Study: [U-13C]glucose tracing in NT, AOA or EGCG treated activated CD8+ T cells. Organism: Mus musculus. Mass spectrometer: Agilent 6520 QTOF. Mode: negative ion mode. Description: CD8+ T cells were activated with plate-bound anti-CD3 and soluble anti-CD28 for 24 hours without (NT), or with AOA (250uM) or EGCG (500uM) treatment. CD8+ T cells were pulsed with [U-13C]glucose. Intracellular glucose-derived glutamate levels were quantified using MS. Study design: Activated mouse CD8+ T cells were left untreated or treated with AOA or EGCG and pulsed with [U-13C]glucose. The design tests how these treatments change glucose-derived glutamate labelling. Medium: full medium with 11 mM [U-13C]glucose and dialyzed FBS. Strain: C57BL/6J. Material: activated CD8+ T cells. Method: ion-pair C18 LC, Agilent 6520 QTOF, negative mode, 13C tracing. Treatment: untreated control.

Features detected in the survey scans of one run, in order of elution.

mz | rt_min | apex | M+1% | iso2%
303.039 | 6.35 | 2.1e3 | - | -
86.986 | 6.35 | 1.6e3 | - | -
136.051 | 6.35 | 4.2e3 | - | -
690.800 | 6.35 | 4.0e3 | - | -
826.774 | 6.35 | 2.9e3 | - | -
480.870 | 6.35 | 2.9e3 | - | -
154.062 | 6.35 | 2.9e3 | - | -
894.760 | 6.35 | 1.6e3 | - | -
582.852 | 6.35 | 1.4e3 | - | -
110.045 | 6.36 | 2.3e3 | - | -
100.030 | 6.36 | 1.5e3 | - | -
668.815 | 6.36 | 3.3e3 | - | -
758.786 | 6.36 | 3.1e3 | - | -
230.077 | 6.36 | 2.8e3 | - | -
89.041 | 6.36 | 2.6e3 | - | -
186.938 | 6.36 | 1.8e3 | - | -
622.812 | 6.37 | 2.4e3 | - | -
764.753 | 6.37 | 1.7e3 | - | -
446.976 | 6.37 | 1.7e3 | - | -
179.056 | 6.37 | 1.5e3 | - | -
91.031 | 6.37 | 1.3e3 | - | -
117.037 | 6.37 | 1.3e3 | - | -
300.932 | 6.37 | 2.8e3 | - | -
380.858 | 6.37 | 2.2e3 | - | -
317.117 | 6.37 | 1.9e3 | - | -
832.741 | 6.37 | 1.9e3 | - | -
810.757 | 6.37 | 1.8e3 | - | -
612.765 | 6.37 | 1.7e3 | - | -
900.728 | 6.37 | 1.4e3 | - | -
90.019 | 6.37 | 1.4e3 | - | -
560.792 | 6.37 | 1.4e3 | - | -
742.768 | 6.38 | 3.5e3 | - | -
214.933 | 6.38 | 3.4e3 | - | -
748.738 | 6.38 | 2.9e3 | - | -
442.872 | 6.38 | 2.7e3 | - | -
890.681 | 6.38 | 2.3e3 | - | -
884.711 | 6.38 | 2.1e3 | - | -
868.696 | 6.39 | 2.0e3 | - | -
288.888 | 6.39 | 1.5e3 | - | -
754.704 | 6.39 | 1.3e3 | - | -
544.775 | 6.39 | 4.1e3 | - | -
680.749 | 6.39 | 3.8e3 | - | -
732.719 | 6.39 | 3.3e3 | - | -
874.663 | 6.39 | 2.2e3 | - | -
964.630 | 6.39 | 1.4e3 | - | -
710.739 | 6.39 | 4.2e3 | - | -
800.709 | 6.39 | 2.8e3 | - | -
926.641 | 6.39 | 2.5e3 | - | -
942.654 | 6.39 | 1.6e3 | - | -
568.796 | 6.39 | 1.5e3 | - | -
784.692 | 6.40 | 4.3e3 | - | -
691.740 | 6.40 | 1.8e3 | - | -
571.780 | 6.40 | 1.5e3 | - | -
631.762 | 6.40 | 1.4e3 | - | -
549.800 | 6.40 | 3.2e3 | - | -
904.652 | 6.40 | 3.0e3 | - | -
560.789 | 6.40 | 2.2e3 | - | -
489.820 | 6.40 | 1.9e3 | - | -
822.687 | 6.40 | 1.6e3 | - | -
702.735 | 6.40 | 1.5e3 | - | -
811.703 | 6.40 | 1.3e3 | - | -
609.778 | 6.41 | 3.4e3 | - | -
882.671 | 6.41 | 3.3e3 | 14 | -
669.758 | 6.41 | 2.5e3 | - | -
920.664 | 6.41 | 1.6e3 | - | -
751.720 | 6.41 | 1.4e3 | - | -
675.808 | 6.41 | 1.3e3 | - | -
1024.618 | 6.41 | 1.3e3 | - | -
871.677 | 6.41 | 1.3e3 | - | -
527.817 | 6.41 | 4.4e3 | - | -
318.877 | 6.41 | 3.6e3 | - | -
647.777 | 6.41 | 3.5e3 | - | -
756.740 | 6.41 | 3.1e3 | - | -
767.735 | 6.41 | 2.6e3 | - | -
876.701 | 6.41 | 2.5e3 | - | -
980.643 | 6.41 | 2.4e3 | 24 | -
789.718 | 6.41 | 2.3e3 | - | -
467.838 | 6.41 | 2.1e3 | - | -
849.696 | 6.41 | 2.0e3 | - | -
887.694 | 6.41 | 1.8e3 | 43 | -
947.678 | 6.41 | 1.7e3 | - | -
969.656 | 6.41 | 1.4e3 | - | -
909.677 | 6.41 | 1.4e3 | - | -
1029.635 | 6.41 | 1.3e3 | - | -
860.687 | 6.42 | 4.4e3 | - | -
936.682 | 6.42 | 4.1e3 | 16 | -
614.802 | 6.42 | 3.7e3 | - | -
745.753 | 6.42 | 3.7e3 | - | -
685.775 | 6.42 | 3.4e3 | - | -
914.700 | 6.42 | 3.3e3 | - | -
958.665 | 6.42 | 3.3e3 | 29 | -
707.755 | 6.42 | 3.2e3 | - | -
174.946 | 6.42 | 3.1e3 | - | -
805.733 | 6.42 | 2.8e3 | - | -
778.724 | 6.42 | 2.7e3 | - | -
898.683 | 6.42 | 2.3e3 | - | -
729.737 | 6.42 | 2.3e3 | - | -
865.713 | 6.42 | 2.2e3 | - | -
296.892 | 6.42 | 2.1e3 | - | -
854.719 | 6.42 | 1.9e3 | 23 | 29
925.689 | 6.42 | 1.9e3 | - | -
1056.640 | 6.42 | 1.8e3 | - | -
996.661 | 6.42 | 1.6e3 | 41 | 36
1007.649 | 6.42 | 1.6e3 | 51 | -
1078.625 | 6.42 | 1.5e3 | - | -
196.950 | 6.42 | 1.3e3 | - | -
565.815 | 6.42 | 3.6e3 | - | -
827.715 | 6.42 | 2.1e3 | 37 | -
1002.630 | 6.42 | 1.6e3 | - | -
1033.988 | 6.44 | 4.3e3 | 29 | -
298.066 | 6.44 | 3.9e3 | - | -
544.951 | 6.45 | 3.7e3 | - | -
230.078 | 6.45 | 2.9e3 | - | -
154.062 | 6.45 | 2.6e3 | - | -
340.859 | 6.45 | 1.5e3 | - | -
136.051 | 6.45 | 3.6e3 | - | -
413.116 | 6.45 | 2.3e3 | - | -
402.832 | 6.45 | 2.0e3 | - | -
708.871 | 6.45 | 1.9e3 | - | -
664.733 | 6.45 | 1.9e3 | - | -
636.773 | 6.45 | 1.4e3 | - | -
664.812 | 6.45 | 1.4e3 | - | -
90.019 | 6.45 | 1.3e3 | - | -
380.851 | 6.46 | 4.5e3 | - | -
424.994 | 6.46 | 4.2e3 | - | -
238.911 | 6.46 | 3.0e3 | - | -
89.041 | 6.46 | 2.6e3 | - | -
186.938 | 6.46 | 2.6e3 | - | -
565.227 | 6.46 | 1.6e3 | - | -
581.188 | 6.46 | 1.5e3 | - | -
566.934 | 6.46 | 4.0e3 | - | -
179.055 | 6.46 | 2.9e3 | - | -
110.045 | 6.46 | 2.2e3 | - | -
260.891 | 6.46 | 2.1e3 | - | -
215.031 | 6.46 | 1.9e3 | - | -
61.988 | 6.46 | 1.7e3 | - | -
373.125 | 6.46 | 3.4e3 | - | -
187.080 | 6.46 | 1.8e3 | - | -
277.033 | 6.47 | 2.9e3 | - | -
248.076 | 6.47 | 2.4e3 | - | -
291.064 | 6.48 | 3.4e3 | - | -
516.822 | 6.48 | 2.0e3 | - | -
396.862 | 6.48 | 1.3e3 | - | -
112.023 | 6.48 | 3.2e3 | - | -
636.781 | 6.48 | 1.9e3 | - | -
134.865 | 6.48 | 1.8e3 | - | -
685.773 | 6.49 | 1.5e3 | - | -
180.974 | 6.49 | 1.3e3 | - | -
734.748 | 6.49 | 1.3e3 | - | -
132.867 | 6.49 | 1.9e3 | - | -
565.816 | 6.49 | 1.8e3 | - | -
116.928 | 6.50 | 2.4e3 | - | -
625.793 | 6.50 | 2.0e3 | - | -
955.971 | 6.50 | 2.5e3 | - | -
426.855 | 6.50 | 2.2e3 | - | -
565.813 | 6.50 | 1.7e3 | - | -
100.934 | 6.50 | 2.6e3 | - | -
196.948 | 6.50 | 1.4e3 | - | -
210.962 | 6.51 | 4.5e3 | - | -
914.698 | 6.51 | 2.1e3 | - | -
450.832 | 6.51 | 1.5e3 | - | -
734.756 | 6.51 | 1.4e3 | 44 | -
794.740 | 6.51 | 4.0e3 | - | -
614.798 | 6.51 | 2.1e3 | 27 | -
132.941 | 6.51 | 1.7e3 | - | -
412.880 | 6.52 | 3.1e3 | - | -
570.790 | 6.52 | 1.6e3 | - | -
154.928 | 6.52 | 2.9e3 | - | -
592.775 | 6.52 | 1.3e3 | - | -
690.743 | 6.54 | 1.4e3 | - | -
248.971 | 6.55 | 2.5e3 | - | -
192.022 | 6.55 | 2.8e3 | - | -
197.038 | 6.55 | 2.7e3 | - | -
196.895 | 6.55 | 2.6e3 | 14 | -
296.982 | 6.55 | 2.2e3 | - | -
532.840 | 6.55 | 1.5e3 | - | -
690.751 | 6.56 | 1.4e3 | - | -
169.985 | 6.56 | 1.5e3 | - | -
179.054 | 6.56 | 1.5e3 | - | -
296.082 | 6.56 | 1.4e3 | - | -
154.974 | 6.57 | 2.6e3 | - | -
345.088 | 6.57 | 1.4e3 | - | -
216.039 | 6.57 | 1.9e3 | - | -
271.021 | 6.57 | 2.2e3 | - | -
217.039 | 6.57 | 1.3e3 | - | -
1033.988 | 6.58 | 4.2e3 | 29 | -
505.923 | 6.58 | 3.6e3 | 21 | 51
387.970 | 6.58 | 3.5e3 | 36 | -
289.994 | 6.58 | 2.1e3 | - | -
527.902 | 6.58 | 1.8e3 | - | -
625.877 | 6.58 | 1.6e3 | - | -
389.976 | 6.58 | 1.4e3 | - | -
249.039 | 6.58 | 4.3e3 | - | -
269.015 | 6.58 | 4.0e3 | - | -
214.033 | 6.58 | 3.9e3 | 16 | -
407.945 | 6.58 | 3.3e3 | - | -
435.039 | 6.58 | 2.2e3 | - | -
363.982 | 6.58 | 2.1e3 | - | -
459.027 | 6.58 | 1.7e3 | 45 | -
437.045 | 6.58 | 1.5e3 | - | -
